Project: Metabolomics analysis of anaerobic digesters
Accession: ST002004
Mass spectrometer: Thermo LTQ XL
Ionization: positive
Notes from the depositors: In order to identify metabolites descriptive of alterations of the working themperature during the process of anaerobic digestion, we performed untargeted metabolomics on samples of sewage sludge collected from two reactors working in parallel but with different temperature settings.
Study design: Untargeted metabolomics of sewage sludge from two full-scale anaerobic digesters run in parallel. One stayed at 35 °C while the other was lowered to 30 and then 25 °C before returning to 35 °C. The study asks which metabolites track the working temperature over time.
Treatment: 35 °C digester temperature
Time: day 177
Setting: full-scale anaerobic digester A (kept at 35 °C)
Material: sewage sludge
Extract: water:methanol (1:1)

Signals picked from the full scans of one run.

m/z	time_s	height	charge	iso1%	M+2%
167.110	1087	8.2e3	-	-	-
194.715	1087	7.8e3	-	-	-
64.015	1088	4.5e5	-	-	-
325.072	1088	2.2e4	-	-	-
378.320	1088	9.4e3	-	-	-
202.019	1088	9.3e3	-	-	-
177.007	1088	8.0e3	-	-	-
139.989	1088	8.0e3	-	-	-
81.987	1089	3.7e4	-	-	-
208.990	1089	1.2e4	-	-	-
499.373	1089	9.2e3	-	-	-
288.117	1090	1.4e4	-	-	-
105.042	1090	1.2e4	-	-	-
391.224	1090	7.7e3	-	-	-
178.125	1092	2.2e4	-	-	-
200.013	1092	9.2e3	-	-	-
267.171	1094	1.0e4	-	-	-
287.116	1095	8.9e4	-	-	-
200.026	1095	2.4e4	-	-	-
158.986	1095	1.7e4	-	-	-
325.069	1095	1.2e4	-	-	-
83.060	1095	9.4e3	-	-	-
61.047	1096	1.6e4	-	-	-
105.042	1097	1.5e4	-	-	-
181.028	1098	3.9e5	-	-	-
286.118	1098	2.7e4	-	-	-
77.071	1098	2.0e4	-	-	-
286.107	1098	1.7e4	-	-	-
286.106	1098	1.5e4	-	-	-
415.324	1098	7.8e3	-	-	-
64.015	1099	4.5e5	-	-	-
81.520	1099	1.1e4	-	-	-
590.425	1100	1.3e4	-	-	-
302.305	1101	9.7e3	-	-	-
164.079	1102	1.4e4	-	-	-
59.066	1102	8.4e3	-	-	-
193.142	1103	8.7e3	-	-	-
65.019	1103	7.7e3	-	-	-
77.071	1104	1.4e4	-	-	-
306.263	1104	1.3e4	-	-	-
117.113	1105	1.3e4	-	-	-
112.895	1107	2.2e4	-	-	-
166.112	1107	1.2e4	-	-	-
158.984	1107	8.6e3	-	-	-
87.091	1108	1.5e4	-	-	-
202.027	1108	1.5e4	-	-	-
207.158	1108	1.1e4	-	-	-
83.060	1108	8.7e3	-	-	-
508.332	1108	7.4e3	-	-	-
165.109	1110	2.4e5	1	6	-
200.026	1110	3.0e4	-	-	-
267.172	1110	7.4e3	-	-	-
146.094	1111	1.3e4	-	-	-
261.130	1111	8.5e3	-	-	-
140.001	1111	4.2e5	-	-	-
64.015	1111	4.0e5	-	-	-
158.996	1111	1.7e5	-	-	-
330.336	1112	8.5e3	-	-	-
218.997	1113	1.2e4	-	-	-
200.027	1114	1.2e4	-	-	-
139.990	1114	7.6e3	-	-	-
391.283	1115	1.0e4	-	-	-
200.042	1116	8.5e3	-	-	-
241.528	1116	8.0e3	-	-	-
164.113	1117	5.6e4	-	-	-
83.060	1117	1.0e4	-	-	-
140.000	1118	1.0e4	-	-	-
464.305	1118	8.7e3	-	-	-
326.070	1119	9.3e3	-	-	-
101.070	1120	6.1e4	-	-	-
81.987	1120	4.3e4	-	-	-
325.072	1120	2.0e4	-	-	-
104.106	1120	1.3e4	-	-	-
286.107	1120	1.2e4	-	-	-
124.086	1120	8.5e3	-	-	-
287.116	1120	1.0e5	1	11	-
77.071	1120	1.8e4	-	-	-
140.001	1121	4.5e5	-	-	-
158.996	1121	1.7e5	1	4	-
98.975	1121	1.6e4	-	-	-
163.132	1121	7.9e3	-	-	-
166.114	1122	1.5e4	-	-	-
109.076	1122	9.9e3	-	-	-
194.719	1122	8.0e3	-	-	-
146.093	1123	1.6e4	-	-	-
146.099	1123	9.3e3	-	-	-
64.015	1124	4.3e5	-	-	-
286.107	1124	1.4e4	-	-	-
200.027	1125	1.4e4	-	-	-
144.982	1127	2.0e4	-	-	-
158.985	1128	9.4e3	-	-	-
167.963	1128	9.3e3	-	-	-
140.001	1129	3.6e5	-	-	-
302.305	1129	9.5e3	-	-	-
153.090	1129	9.5e3	-	-	-
130.158	1129	9.1e4	1	7	-
268.098	1129	1.9e4	-	-	-
411.321	1129	1.0e4	-	-	-
219.036	1129	8.6e3	-	-	-
240.015	1130	7.3e3	-	-	-
